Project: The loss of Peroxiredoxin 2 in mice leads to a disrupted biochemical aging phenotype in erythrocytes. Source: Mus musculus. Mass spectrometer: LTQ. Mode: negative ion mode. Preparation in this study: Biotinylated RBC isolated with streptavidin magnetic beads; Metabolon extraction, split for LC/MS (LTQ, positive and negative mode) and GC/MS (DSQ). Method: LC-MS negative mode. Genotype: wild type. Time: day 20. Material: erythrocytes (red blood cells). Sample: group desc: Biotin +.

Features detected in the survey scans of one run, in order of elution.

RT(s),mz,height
6,222.4,2.2e3
7,223.0,2.2e3
10,156.2,1.5e3
11,222.7,3.4e3
14,330.3,1.6e3
16,156.4,2.9e3
20,246.4,1.4e3
20,295.0,1.5e3
21,286.5,1.3e3
25,372.7,2.2e3
26,223.0,2.3e3
26,229.2,1.8e3
26,228.3,2.1e3
30,178.1,1.9e3
30,195.0,5.1e3
30,222.7,2.6e3
31,120.3,2.9e3
31,117.1,1.0e4
32,442.9,1.5e3
32,439.0,2.5e3
32,870.4,1.9e3
32,324.9,1.3e3
33,369.1,5.8e3
33,796.6,1.9e3
33,678.7,2.7e3
33,450.2,2.2e3
33,279.1,1.7e3
33,944.5,1.4e3
34,432.8,6.1e3
34,524.8,5.9e3
34,309.0,3.4e3
34,556.6,2.3e3
34,275.0,1.1e4
34,352.9,1.1e4
34,335.0,3.0e3
34,376.9,2.9e3
34,538.4,2.9e3
34,520.4,1.8e3
34,474.1,1.4e3
34,400.9,1.3e3
34,540.8,1.3e3
35,522.0,8.2e3
35,579.0,2.1e3
35,272.2,1.4e3
35,540.5,1.4e3
35,542.0,2.5e3
35,468.6,2.0e3
35,279.4,1.5e3
36,380.7,1.4e4
36,289.1,1.1e4
36,534.6,5.2e3
36,452.8,5.1e3
36,559.9,3.1e3
36,576.7,2.8e3
36,647.2,2.6e3
36,257.1,2.3e3
36,470.7,2.3e3
36,300.5,2.2e3
36,714.6,1.8e3
36,599.1,1.5e3
36,548.5,1.5e3
36,414.9,1.5e3
36,510.5,1.4e3
36,187.0,1.3e4
36,231.0,7.2e3
36,451.8,7.1e3
36,533.7,6.9e3
36,436.7,6.5e3
36,478.4,5.2e3
36,252.7,5.2e3
36,386.9,4.9e3
36,549.7,4.8e3
36,624.3,3.8e3
36,480.6,3.8e3
36,558.5,3.2e3
36,447.0,2.9e3
36,631.7,2.5e3
36,431.6,2.5e3
36,428.9,2.5e3
36,619.8,2.3e3
36,539.6,2.2e3
36,536.7,2.1e3
36,417.0,2.1e3
36,748.4,2.1e3
36,498.4,1.9e3
36,315.0,1.9e3
36,156.3,1.8e3
36,632.5,1.7e3
36,648.8,1.7e3
36,596.7,1.5e3
36,316.3,1.4e3
37,252.5,1.4e4
37,603.6,1.3e4
37,269.0,1.3e4
37,103.2,1.1e4
37,366.8,1.0e4
37,560.4,9.7e3
37,650.6,8.7e3
37,684.2,5.2e3
37,484.8,4.4e3
37,334.0,4.4e3
37,402.6,4.3e3
37,404.2,3.0e3
37,387.9,2.6e3
37,657.5,2.5e3
37,496.8,2.3e3
37,782.3,2.3e3
37,276.2,2.1e3
37,698.7,2.0e3
37,588.7,2.0e3
37,526.7,3.6e3
37,404.5,3.2e3
37,551.8,2.5e3
37,839.8,2.5e3
37,432.1,2.4e3
37,616.7,2.0e3
37,500.8,1.8e3
37,282.2,6.9e3
37,364.2,5.9e3
37,662.2,4.7e3
37,741.9,3.4e3
37,245.1,3.1e3
37,345.4,3.0e3
37,370.3,2.5e3
37,717.9,2.5e3
37,271.1,2.3e3
37,648.0,2.2e3
37,562.7,2.1e3
37,735.6,2.0e3
37,388.4,1.8e3
37,508.1,1.7e3
37,696.8,1.4e3
38,444.9,1.0e4
38,160.1,7.5e3
38,230.1,6.5e3
38,904.6,6.3e3
38,871.1,4.3e3
38,806.0,4.0e3
38,758.6,2.6e3
38,529.9,2.3e3
38,879.7,1.8e3
38,665.4,1.5e3
38,968.8,1.4e3
38,209.0,7.9e3
38,223.0,6.2e3
38,296.9,5.2e3
38,442.1,5.2e3
38,175.1,4.0e3
38,307.0,3.9e3
38,386.2,3.3e3
38,288.2,2.7e3
38,870.4,2.5e3
38,192.2,2.3e3
38,457.0,2.3e3
38,246.0,2.0e3
38,637.8,1.8e3
38,294.0,1.8e3
38,335.9,1.4e3
39,148.0,1.3e4
39,244.0,1.0e4
39,389.0,6.4e3
39,342.1,5.7e3
39,369.9,3.0e3
39,250.9,2.8e3
39,234.0,2.7e3
39,174.1,2.1e3
39,316.8,2.0e3
39,490.1,5.8e3
39,249.1,4.5e3
39,222.3,4.3e3
39,300.0,3.2e3
39,333.4,2.4e3
39,330.0,1.3e4
39,434.8,1.1e4
39,181.4,1.1e4
39,511.2,1.1e4
39,331.0,9.4e3
39,379.9,8.5e3
39,408.1,7.0e3
39,332.0,5.3e3
39,323.1,4.3e3
39,128.1,3.6e3
39,345.2,2.7e3
39,840.8,1.6e3
39,236.2,1.4e3
40,159.1,1.3e4
40,150.1,5.8e3
40,131.2,1.1e4
41,312.9,1.4e4
41,221.1,1.4e4
41,548.3,1.4e4
41,226.8,1.2e4
41,108.1,8.0e3
41,342.7,7.2e3
41,568.4,1.4e4
41,900.3,1.4e4
41,533.7,1.4e4
41,538.7,1.4e4
41,715.2,1.3e4
41,640.6,1.3e4
